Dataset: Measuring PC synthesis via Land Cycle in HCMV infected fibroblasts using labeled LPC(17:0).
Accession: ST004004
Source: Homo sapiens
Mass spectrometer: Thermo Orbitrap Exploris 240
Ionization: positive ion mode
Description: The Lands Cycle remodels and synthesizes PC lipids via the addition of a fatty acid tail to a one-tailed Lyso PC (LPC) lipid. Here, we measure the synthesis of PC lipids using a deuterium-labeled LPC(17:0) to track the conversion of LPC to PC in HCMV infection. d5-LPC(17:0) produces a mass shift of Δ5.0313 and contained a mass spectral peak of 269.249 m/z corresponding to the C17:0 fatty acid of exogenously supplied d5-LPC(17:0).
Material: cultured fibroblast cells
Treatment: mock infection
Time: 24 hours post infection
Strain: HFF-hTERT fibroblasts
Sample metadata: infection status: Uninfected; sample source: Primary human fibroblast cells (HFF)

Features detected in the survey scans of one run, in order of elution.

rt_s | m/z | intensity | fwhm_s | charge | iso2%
686 | 607.4333 | 7.1e4 | 87 | - | -
687 | 841.6668 | 1.0e5 | 4 | 1 | -
687 | 862.7844 | 9.3e4 | 7 | - | -
687 | 402.2083 | 5.7e4 | 22 | - | -
688 | 923.7793 | 5.0e5 | 4 | 1 | 23
688 | 952.8313 | 3.7e5 | 5 | 1 | -
688 | 968.7687 | 3.6e5 | 5 | 1 | -
688 | 825.6932 | 3.1e5 | 7 | 1 | 15
688 | 890.8156 | 2.0e5 | 7 | 1 | -
688 | 928.8310 | 1.7e5 | 9 | 1 | -
688 | 562.4100 | 1.5e5 | 91 | - | -
688 | 1052.8628 | 1.4e5 | 5 | 1 | -
688 | 867.8192 | 1.2e5 | 7 | - | -
688 | 859.7565 | 9.2e4 | 13 | - | -
688 | 969.7119 | 8.7e4 | 5 | 1 | -
688 | 910.7842 | 8.6e4 | 4 | 1 | -
688 | 858.7531 | 8.4e4 | 12 | - | -
688 | 503.3560 | 7.5e4 | 90 | - | -
688 | 973.7236 | 7.3e4 | 4 | - | -
688 | 986.7023 | 6.3e4 | 5 | - | -
689 | 599.5032 | 8.7e4 | 4 | - | -
689 | 718.5305 | 5.7e4 | 26 | - | -
689 | 470.3686 | 5.6e4 | 47 | - | -
689 | 863.7878 | 6.1e4 | 8 | - | -
690 | 709.5314 | 2.8e5 | 5 | 1 | -
690 | 1212.8386 | 6.5e4 | 3 | - | -
691 | 758.6800 | 3.4e5 | 5 | 1 | -
691 | 730.6489 | 2.2e5 | 6 | 1 | -
691 | 924.8360 | 2.0e5 | 6 | 1 | -
691 | 715.6129 | 1.1e5 | 4 | - | -
691 | 1026.9605 | 8.5e4 | 5 | - | -
692 | 1498.4095 | 1.8e5 | 4 | 1 | -
692 | 888.8003 | 8.5e4 | 13 | 1 | -
692 | 1025.9566 | 7.3e4 | 7 | - | -
693 | 994.7843 | 1.8e5 | 5 | 1 | 35
693 | 916.8315 | 1.7e5 | 9 | 1 | -
693 | 944.7690 | 1.4e5 | 5 | 1 | -
693 | 631.5420 | 7.5e4 | 5 | - | -
693 | 1028.8628 | 7.3e4 | 5 | 1 | -
693 | 1078.8790 | 7.0e4 | 4 | 1 | -
693 | 930.8469 | 7.4e5 | 10 | 1 | 27
693 | 808.7379 | 4.3e5 | 7 | 1 | -
693 | 851.7085 | 2.9e5 | 9 | 1 | 24
693 | 892.8314 | 2.9e5 | 7 | 1 | -
693 | 867.6825 | 6.9e4 | 12 | 1 | -
693 | 990.8473 | 6.4e4 | 6 | 1 | -
694 | 920.7686 | 5.4e5 | 8 | 1 | 26
694 | 1004.8626 | 2.5e5 | 7 | 1 | -
694 | 813.6944 | 1.1e5 | 7 | 1 | -
694 | 850.7845 | 5.8e4 | 9 | - | -
695 | 882.7531 | 8.3e4 | 8 | 1 | -
696 | 970.7844 | 4.1e5 | 7 | 1 | -
696 | 638.5867 | 3.3e5 | 5 | 1 | -
696 | 659.5160 | 1.9e5 | 5 | 1 | -
696 | 925.7239 | 1.7e5 | 7 | 1 | -
696 | 708.6648 | 1.3e5 | 4 | 1 | -
696 | 724.5268 | 9.9e4 | 9 | - | -
696 | 680.6335 | 8.6e4 | 4 | - | -
696 | 1132.8634 | 8.0e4 | 7 | 1 | -
696 | 975.7400 | 7.9e4 | 5 | - | -
697 | 664.6024 | 4.2e5 | 8 | 1 | -
697 | 669.5577 | 3.5e5 | 8 | 1 | 14
697 | 1054.8784 | 1.8e5 | 5 | 1 | 32
697 | 976.7432 | 8.4e4 | 4 | - | -
697 | 574.3159 | 5.6e4 | 15 | - | -
698 | 848.8053 | 7.2e4 | 5 | - | -
698 | 685.5313 | 6.2e4 | 7 | - | -
698 | 502.2927 | 7.5e4 | 9 | - | -
699 | 811.7570 | 2.1e5 | 7 | 1 | -
699 | 894.8476 | 2.0e5 | 5 | 1 | -
699 | 839.7084 | 1.2e5 | 10 | 1 | -
699 | 815.7094 | 6.6e4 | 7 | - | -
700 | 834.7534 | 6.5e5 | 7 | 1 | 16
700 | 748.6957 | 3.7e5 | 8 | 1 | 22
700 | 918.8470 | 3.4e5 | 7 | 1 | -
700 | 838.7843 | 2.1e5 | 4 | 1 | -
700 | 992.8624 | 1.8e5 | 6 | 1 | -
700 | 750.5424 | 1.1e5 | 9 | 1 | -
700 | 852.7998 | 1.0e5 | 10 | - | -
701 | 893.6978 | 5.5e5 | 5 | 1 | 15
701 | 801.6932 | 4.5e5 | 4 | 1 | -
701 | 928.8311 | 3.5e5 | 5 | 1 | -
701 | 866.8157 | 3.1e5 | 4 | 1 | -
701 | 908.7685 | 2.1e5 | 6 | 1 | -
701 | 702.6177 | 1.7e5 | 5 | 1 | -
701 | 1030.8784 | 1.6e5 | 9 | 1 | -
701 | 1080.8942 | 1.2e5 | 5 | 1 | -
701 | 913.7236 | 7.1e4 | 3 | - | -
701 | 599.5031 | 7.0e4 | 14 | - | -
701 | 442.2951 | 7.0e4 | 19 | - | -
701 | 1158.8787 | 6.7e4 | 7 | 1 | -
701 | 666.6091 | 5.9e4 | 7 | - | -
701 | 493.2584 | 5.6e4 | 19 | - | -
702 | 698.6801 | 4.4e5 | 5 | 1 | -
702 | 946.7844 | 3.8e5 | 9 | 1 | -
702 | 996.8001 | 2.6e5 | 6 | 1 | -
702 | 635.5161 | 1.4e5 | 3 | - | -
702 | 945.7118 | 1.1e5 | 5 | 1 | -
702 | 707.5733 | 9.8e4 | 3 | - | -
702 | 575.5032 | 8.0e4 | 6 | - | -
702 | 1001.7552 | 7.7e4 | 3 | - | -
702 | 951.7397 | 7.4e4 | 7 | - | -
702 | 684.6650 | 7.0e4 | 4 | - | -
702 | 482.4285 | 5.5e4 | 11 | - | -
702 | 614.5866 | 3.0e5 | 3 | - | -
702 | 1216.0947 | 2.4e5 | 3 | 1 | 41
703 | 1411.2027 | 6.1e5 | 4 | 1 | 58
703 | 770.6798 | 5.7e5 | 5 | 1 | -
703 | 1317.1305 | 5.2e5 | 4 | 1 | -
703 | 1316.1269 | 3.7e5 | 5 | - | -
703 | 728.6335 | 2.8e5 | 6 | 1 | -
703 | 1311.1721 | 1.7e5 | 3 | 1 | -
703 | 771.6469 | 1.2e5 | 3 | - | -
703 | 804.5504 | 1.2e5 | 3 | - | -
703 | 573.4399 | 9.3e4 | 43 | - | -
703 | 777.5313 | 9.0e4 | 3 | - | -
703 | 355.0699 | 7.2e4 | 25 | - | -
704 | 1416.1581 | 5.1e5 | 4 | 1 | 48
704 | 796.6956 | 4.7e5 | 5 | 1 | -
704 | 697.5911 | 4.6e5 | 5 | 1 | -
704 | 787.5602 | 2.2e5 | 5 | 1 | -
704 | 1109.8495 | 1.7e5 | 4 | 1 | -
704 | 900.8357 | 1.4e5 | 7 | 1 | -
704 | 1104.8938 | 1.4e5 | 4 | - | -
704 | 612.1808 | 1.4e5 | 15 | - | -
704 | 770.6435 | 1.2e5 | 5 | - | -
704 | 726.6175 | 1.1e5 | 4 | - | -
704 | 420.2188 | 7.8e4 | 19 | - | -
704 | 543.4295 | 7.4e4 | 11 | - | -
704 | 435.3216 | 7.1e4 | 16 | - | -
705 | 884.7685 | 1.9e5 | 9 | 1 | -
705 | 902.8159 | 1.4e5 | 7 | - | -
705 | 494.4112 | 1.1e5 | 52 | - | -
705 | 1048.8313 | 1.0e5 | 14 | - | -
705 | 258.2701 | 9.3e4 | 36 | - | -
705 | 964.8314 | 9.1e4 | 7 | - | -
705 | 646.4732 | 8.4e4 | 11 | - | -
705 | 725.3653 | 8.0e4 | 17 | - | -
706 | 892.8312 | 7.0e5 | 5 | 1 | -
706 | 925.7948 | 6.1e5 | 4 | 1 | 18
706 | 864.8000 | 4.3e5 | 4 | 1 | -
706 | 860.7686 | 4.2e5 | 8 | 1 | -
706 | 964.7371 | 2.7e5 | 7 | 1 | -
706 | 934.7838 | 1.8e5 | 6 | 1 | -
706 | 1342.1432 | 1.7e5 | 3 | 1 | -
706 | 878.8157 | 1.5e5 | 6 | 1 | -
706 | 424.2175 | 1.4e5 | 86 | - | -
706 | 971.7274 | 1.2e5 | 9 | 1 | -
706 | 865.7242 | 9.9e4 | 6 | 1 | -
706 | 431.2428 | 7.7e4 | 14 | - | -
706 | 228.9651 | 7.6e4 | 20 | - | -
706 | 678.3631 | 6.4e4 | 33 | - | -
707 | 919.7134 | 6.9e5 | 7 | 1 | 20
707 | 966.8471 | 3.1e5 | 6 | 1 | -
707 | 843.6821 | 2.1e5 | 6 | 1 | -
707 | 912.8005 | 1.4e5 | 5 | 1 | -
707 | 507.3655 | 8.5e4 | 36 | - | -
707 | 549.4875 | 7.6e4 | 8 | - | -
707 | 451.3609 | 7.1e4 | 4 | - | -
707 | 1526.3082 | 7.0e4 | 6 | - | -
707 | 1572.4277 | 1.6e5 | 2 | 1 | -
707 | 696.6646 | 1.3e5 | 4 | - | -
707 | 948.8340 | 1.2e5 | 8 | 1 | -
707 | 878.8312 | 9.6e4 | 4 | - | -
707 | 489.4153 | 8.3e4 | 37 | - | -
707 | 503.4135 | 6.8e4 | 49 | - | -
707 | 288.9219 | 6.5e4 | 29 | - | -
707 | 787.6035 | 6.4e4 | 7 | - | -
708 | 661.5315 | 5.2e5 | 6 | 1 | -
708 | 926.8516 | 4.8e5 | 7 | 1 | 20
708 | 710.6802 | 4.6e5 | 6 | 1 | -
708 | 682.6489 | 3.9e5 | 5 | 1 | -
708 | 1027.9724 | 1.7e5 | 7 | 1 | -
708 | 667.6132 | 1.5e5 | 4 | 1 | -
708 | 722.6803 | 1.4e5 | 4 | 1 | -
708 | 1035.8341 | 1.2e5 | 5 | 1 | -
708 | 1284.0997 | 1.1e5 | 4 | - | -
708 | 1451.2822 | 8.5e4 | 5 | - | -
708 | 995.8814 | 8.2e4 | 6 | - | -
708 | 730.5351 | 8.2e4 | 3 | - | -
709 | 467.1652 | 8.6e4 | 30 | - | -
709 | 1527.3138 | 6.3e4 | 5 | - | -
709 | 399.3662 | 5.6e4 | 26 | - | -
710 | 1318.1430 | 3.8e5 | 4 | 1 | -
710 | 1313.1875 | 2.4e5 | 3 | 1 | -
710 | 911.7876 | 1.7e5 | 13 | - | -
710 | 746.6805 | 1.4e5 | 3 | - | -
710 | 673.5911 | 9.9e4 | 3 | - | -
710 | 751.5607 | 7.0e4 | 6 | - | -
710 | 1013.9570 | 6.0e4 | 5 | - | -
711 | 711.5469 | 4.5e5 | 5 | 1 | -
711 | 760.6958 | 4.1e5 | 5 | 1 | -
711 | 732.6647 | 3.9e5 | 4 | 1 | -
711 | 610.4098 | 7.8e4 | 24 | - | -
711 | 420.3189 | 6.7e4 | 10 | - | -
711 | 484.2752 | 5.8e4 | 16 | - | -
712 | 891.8190 | 3.8e5 | 8 | - | -
712 | 904.8311 | 2.6e5 | 11 | - | -
712 | 943.7137 | 2.3e5 | 6 | 1 | -
712 | 856.7338 | 7.8e4 | 5 | - | -
712 | 992.8623 | 3.3e5 | 6 | 1 | -
713 | 869.6979 | 3.9e5 | 7 | 1 | 22
713 | 964.8313 | 2.6e5 | 7 | 1 | -
713 | 1080.8948 | 6.6e4 | 6 | - | -
713 | 702.5426 | 6.1e4 | 4 | - | -
714 | 890.8155 | 6.6e5 | 7 | - | -
714 | 894.8471 | 5.1e5 | 4 | 1 | 23
714 | 886.7841 | 4.0e5 | 14 | 1 | -
714 | 996.7999 | 1.7e5 | 4 | - | -
714 | 815.7094 | 1.6e5 | 4 | - | -
714 | 1552.3259 | 1.2e5 | 3 | - | -
714 | 521.3665 | 8.1e4 | 53 | - | -
714 | 1004.8626 | 6.9e4 | 9 | - | -
714 | 906.2577 | 6.1e4 | 12 | - | -
714 | 978.7589 | 5.8e4 | 12 | - | -
715 | 743.6441 | 6.9e5 | 5 | 1 | 18
715 | 692.6338 | 4.5e5 | 5 | - | -
715 | 1415.2337 | 4.1e5 | 3 | 1 | -
715 | 1420.1893 | 3.8e5 | 3 | 1 | 48
715 | 772.6956 | 3.1e5 | 5 | 1 | -
715 | 798.7112 | 2.9e5 | 5 | 1 | -
715 | 777.7304 | 2.7e5 | 4 | - | -
715 | 699.6067 | 2.4e5 | 4 | 1 | -
715 | 730.6490 | 2.1e5 | 4 | 1 | -
715 | 789.5757 | 1.6e5 | 5 | 1 | -
715 | 728.6333 | 1.1e5 | 4 | - | -
715 | 806.5657 | 1.0e5 | 4 | - | -
715 | 772.6590 | 9.6e4 | 3 | - | -
715 | 779.5467 | 8.2e4 | 3 | - | -
716 | 697.5890 | 4.8e5 | 5 | 1 | -
716 | 1370.1739 | 3.6e5 | 4 | 1 | 57
716 | 1365.2185 | 3.3e5 | 4 | 1 | 46
716 | 776.7277 | 2.7e5 | 5 | - | -
716 | 1294.1423 | 8.0e4 | 4 | - | -
716 | 1106.9105 | 7.5e4 | 4 | - | -
716 | 1049.8349 | 6.9e4 | 17 | - | -
716 | 462.2656 | 6.6e4 | 12 | - | -
716 | 490.3161 | 6.5e4 | 37 | - | -
716 | 732.5530 | 6.3e4 | 12 | - | -
716 | 335.2791 | 6.3e4 | 32 | - | -
716 | 415.2115 | 6.0e4 | 25 | - | -
716 | 1320.1580 | 4.7e5 | 4 | 1 | 55
716 | 1315.2031 | 4.3e5 | 4 | 1 | 47
716 | 678.6176 | 3.8e5 | 5 | 1 | -
716 | 762.7112 | 3.7e5 | 5 | 1 | -
716 | 683.5729 | 3.3e5 | 5 | 1 | -
716 | 748.6956 | 3.1e5 | 5 | 1 | -
716 | 575.5031 | 1.2e5 | 10 | 1 | -
716 | 758.5687 | 7.5e4 | 10 | - | -
716 | 756.5505 | 7.1e4 | 4 | - | -
717 | 687.5469 | 6.6e5 | 5 | 1 | 10
717 | 736.6959 | 6.2e5 | 6 | 1 | 14
717 | 708.6646 | 5.9e5 | 5 | 1 | -
717 | 693.6277 | 2.2e5 | 4 | 1 | -
717 | 1282.1427 | 1.9e5 | 3 | 1 | -
717 | 1332.1581 | 1.2e5 | 6 | - | -
717 | 969.7298 | 1.1e5 | 7 | 1 | -
717 | 377.1958 | 1.1e5 | 76 | - | -
717 | 680.6336 | 9.6e4 | 4 | - | -
717 | 628.6024 | 9.4e4 | 4 | - | -
717 | 1528.3247 | 8.6e4 | 4 | 1 | -
717 | 579.4017 | 7.2e4 | 24 | - | -
717 | 961.8034 | 6.3e4 | 5 | - | -
717 | 681.4829 | 6.2e4 | 9 | - | -
718 | 633.5576 | 6.3e5 | 5 | 1 | -
718 | 953.7554 | 4.2e5 | 6 | 1 | -
718 | 930.8468 | 3.8e5 | 11 | - | -
718 | 972.7999 | 3.7e5 | 17 | 1 | -
718 | 1018.8783 | 2.4e5 | 4 | 1 | -
718 | 712.6959 | 2.3e5 | 4 | 1 | -
718 | 1056.8941 | 1.6e5 | 12 | 1 | -
718 | 722.6801 | 1.4e5 | 7 | - | -
718 | 990.8470 | 1.2e5 | 6 | 1 | -
718 | 393.2910 | 1.1e5 | 24 | - | -
718 | 649.5915 | 8.6e4 | 6 | - | -
718 | 225.1961 | 8.3e4 | 12 | - | -
718 | 451.3611 | 8.0e4 | 19 | - | -
718 | 764.6388 | 7.1e4 | 14 | - | -
718 | 964.7177 | 6.9e4 | 6 | 1 | -
718 | 960.8003 | 6.4e4 | 11 | - | -
718 | 752.5575 | 6.3e4 | 5 | - | -
719 | 895.7137 | 6.6e5 | 6 | 1 | 15
719 | 841.7241 | 3.9e5 | 6 | 1 | -
719 | 931.8498 | 3.9e5 | 7 | - | -
719 | 888.7969 | 1.1e5 | 5 | - | -
719 | 577.5187 | 9.6e4 | 12 | - | -
719 | 625.2360 | 9.3e4 | 38 | - | -
719 | 660.6137 | 9.2e4 | 140 | - | -
719 | 470.3687 | 6.9e4 | 17 | - | -
720 | 429.1455 | 8.7e4 | 85 | - | -
720 | 857.6979 | 8.0e4 | 5 | - | -
720 | 937.6984 | 7.7e4 | 5 | - | -
720 | 713.6477 | 7.4e4 | 13 | - | -
721 | 966.8472 | 2.7e5 | 8 | 1 | -
721 | 910.7842 | 1.9e5 | 17 | - | -
721 | 945.7296 | 1.8e5 | 5 | 1 | 55
721 | 1082.9104 | 1.1e5 | 10 | 1 | -
721 | 1004.7749 | 6.5e4 | 3 | - | -
721 | 1003.7713 | 5.8e4 | 7 | - | -
721 | 994.8782 | 3.8e5 | 7 | 1 | -
721 | 998.8157 | 2.8e5 | 9 | 1 | -
721 | 1651.4453 | 8.5e4 | 3 | - | -
721 | 704.6335 | 7.3e4 | 6 | - | -
722 | 1308.1581 | 8.5e4 | 6 | 1 | -
722 | 299.0615 | 6.0e4 | 11 | - | -
723 | 1648.4462 | 1.9e5 | 5 | 1 | -
723 | 724.6961 | 1.7e5 | 5 | 1 | -
723 | 696.6648 | 1.4e5 | 4 | 1 | -
723 | 493.2582 | 5.8e4 | 13 | - | -
724 | 867.7397 | 4.0e5 | 7 | 1 | 24
724 | 758.6801 | 2.0e5 | 3 | - | -
724 | 1296.1582 | 1.4e5 | 2 | 1 | -
724 | 798.7111 | 1.1e5 | 4 | - | -
724 | 986.8159 | 9.0e4 | 6 | - | -
725 | 921.7292 | 7.2e5 | 7 | 1 | -
725 | 936.7998 | 2.5e5 | 13 | 1 | -
725 | 1020.8938 | 2.0e5 | 9 | 1 | -
725 | 784.6955 | 2.0e5 | 4 | 1 | -
725 | 812.7272 | 1.7e5 | 4 | - | -
725 | 763.5780 | 1.7e5 | 5 | - | -
725 | 813.7303 | 1.6e5 | 4 | - | -
725 | 603.5344 | 1.4e5 | 8 | 1 | -
725 | 973.7424 | 1.2e5 | 7 | 1 | -
725 | 601.5208 | 1.1e5 | 23 | 1 | -
725 | 382.1706 | 1.1e5 | 127 | - | -
725 | 990.7333 | 9.4e4 | 4 | 1 | -
725 | 766.5794 | 8.8e4 | 13 | - | -
725 | 405.2101 | 7.9e4 | 52 | - | -
725 | 1024.8316 | 7.3e4 | 12 | 1 | -
725 | 963.7139 | 6.5e4 | 5 | - | -
725 | 1334.1752 | 6.2e4 | 3 | - | -
725 | 1034.9097 | 6.4e5 | 8 | 1 | 31
725 | 974.8157 | 4.6e5 | 11 | 1 | -
725 | 992.8625 | 1.1e5 | 7 | 1 | -
725 | 980.7746 | 8.1e4 | 8 | - | -
725 | 648.5250 | 7.5e4 | 9 | - | -
725 | 642.3421 | 7.4e4 | 30 | - | -
725 | 371.1011 | 7.1e4 | 16 | - | -
725 | 906.2575 | 7.1e4 | 7 | 1 | -
725 | 546.3595 | 6.9e4 | 10 | - | -
725 | 883.7138 | 6.2e4 | 7 | 1 | -
726 | 866.8157 | 6.2e5 | 5 | 1 | 17
726 | 955.7712 | 3.1e5 | 9 | 1 | 27
726 | 912.7999 | 2.9e5 | 11 | - | -
726 | 551.5032 | 2.4e5 | 10 | 1 | -
726 | 880.8312 | 2.1e5 | 5 | 1 | -
726 | 1505.3282 | 7.1e4 | 4 | - | -
727 | 845.6980 | 3.2e5 | 5 | 1 | -
727 | 1058.9098 | 2.3e5 | 8 | 1 | -
728 | 979.7710 | 1.2e5 | 9 | - | -
728 | 971.7449 | 7.6e4 | 7 | - | -
728 | 917.7550 | 7.3e4 | 11 | - | -
728 | 312.3259 | 5.7e4 | 5 | - | -
729 | 913.8032 | 2.2e5 | 12 | - | -
729 | 963.8194 | 1.3e5 | 8 | - | -
729 | 962.8157 | 1.2e5 | 9 | - | -
729 | 710.6804 | 9.0e4 | 3 | - | -
729 | 730.6491 | 8.3e4 | 9 | - | -
729 | 1084.9262 | 7.8e4 | 11 | - | -
730 | 974.9007 | 1.4e5 | 6 | - | -
730 | 675.5528 | 1.1e5 | 9 | - | -
730 | 704.6332 | 9.9e4 | 4 | - | -
730 | 1289.0840 | 8.5e4 | 11 | - | -
730 | 734.6802 | 6.7e5 | 5 | 1 | 13
730 | 713.5626 | 6.0e5 | 9 | 1 | -
730 | 922.8687 | 4.2e5 | 6 | - | -
730 | 685.5886 | 3.2e5 | 5 | 1 | -
730 | 893.7553 | 2.4e5 | 6 | - | -
730 | 1372.1900 | 2.4e5 | 3 | 1 | -
730 | 748.6957 | 2.2e5 | 5 | 1 | -
730 | 774.7113 | 1.8e5 | 7 | 1 | -
731 | 871.7134 | 6.7e5 | 6 | 1 | 17
731 | 906.8467 | 4.0e5 | 7 | - | -
731 | 1367.2346 | 3.0e5 | 4 | 1 | -
731 | 764.7285 | 2.3e5 | 5 | 1 | -
731 | 675.6070 | 2.2e5 | 5 | 1 | -
731 | 923.7266 | 2.1e5 | 5 | 1 | -
731 | 1530.3410 | 1.8e5 | 3 | - | -
731 | 706.6490 | 1.1e5 | 4 | - | -
731 | 1046.9098 | 9.1e4 | 6 | - | -
731 | 447.3467 | 8.1e4 | 12 | - | -
731 | 355.0698 | 7.5e4 | 15 | - | -
731 | 514.3948 | 7.3e4 | 38 | - | -
732 | 680.6332 | 5.1e5 | 5 | 1 | -
732 | 1480.3251 | 3.8e5 | 4 | 1 | 57
732 | 1947.7598 | 1.0e5 | 3 | - | -
732 | 492.4258 | 8.6e4 | 108 | - | -
732 | 720.4098 | 6.9e4 | 39 | - | -
733 | 684.6646 | 7.4e5 | 4 | 1 | -
733 | 1891.7859 | 6.1e5 | 3 | 1 | 88
733 | 1351.2966 | 5.5e5 | 3 | 1 | 37
733 | 663.5472 | 3.9e5 | 5 | 1 | -
733 | 502.4101 | 2.2e5 | 607 | - | -
733 | 880.8466 | 2.1e5 | 4 | 1 | -
733 | 419.3155 | 1.8e5 | 146 | - | -
733 | 1037.8497 | 1.4e5 | 3 | 1 | -
733 | 715.5599 | 1.3e5 | 4 | - | -
734 | 1343.2342 | 3.3e5 | 5 | 1 | 58
734 | 1348.1895 | 3.2e5 | 4 | 1 | 49
734 | 938.8155 | 2.9e5 | 11 | 1 | -
